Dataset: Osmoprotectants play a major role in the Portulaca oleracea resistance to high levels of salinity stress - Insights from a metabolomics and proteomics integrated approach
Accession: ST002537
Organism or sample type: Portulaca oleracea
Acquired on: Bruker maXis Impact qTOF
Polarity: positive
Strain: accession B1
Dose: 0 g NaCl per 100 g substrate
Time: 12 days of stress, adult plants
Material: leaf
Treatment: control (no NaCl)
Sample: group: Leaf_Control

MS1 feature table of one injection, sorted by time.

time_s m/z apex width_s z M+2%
648 367.114 7.8e2 6 - -
649 925.664 1.1e3 5 - -
649 809.579 9.6e2 16 - -
649 300.931 8.6e2 9 - -
650 797.582 1.3e3 33 - -
650 430.913 8.5e2 14 - -
651 778.569 1.1e3 7 - -
651 664.467 1.1e3 13 - -
651 344.229 9.0e2 13 - -
652 983.704 9.6e2 5 - -
652 436.279 9.0e2 15 - -
652 415.273 8.4e2 7 - -
652 550.631 1.0e3 7 - -
652 495.835 8.2e2 4 - -
653 486.308 1.1e3 54 - -
653 926.165 8.9e2 4 - -
654 720.193 8.6e2 7 - -
655 324.153 1.2e3 62 - -
655 758.887 1.1e3 30 - -
655 685.629 9.0e2 14 - -
655 431.240 7.9e2 4 - -
656 711.607 1.2e3 92 1 -
656 300.896 9.8e2 18 - -
656 297.880 8.0e2 4 - -
656 1013.229 7.8e2 20 - -
656 839.105 7.7e2 5 - -
656 833.710 8.8e2 12 - -
656 984.210 8.2e2 11 - -
657 388.257 9.2e2 5 - -
657 853.635 1.7e3 17 1 72
657 925.665 1.1e3 21 - -
657 719.854 8.8e2 4 - -
658 832.705 1.6e3 15 - -
658 739.540 1.1e3 17 - -
658 642.804 8.1e2 15 - -
659 397.273 1.0e3 8 - -
659 1012.726 9.7e2 13 - -
659 353.268 9.0e2 8 - -
659 483.346 8.4e2 6 - -
659 868.123 8.2e2 22 - -
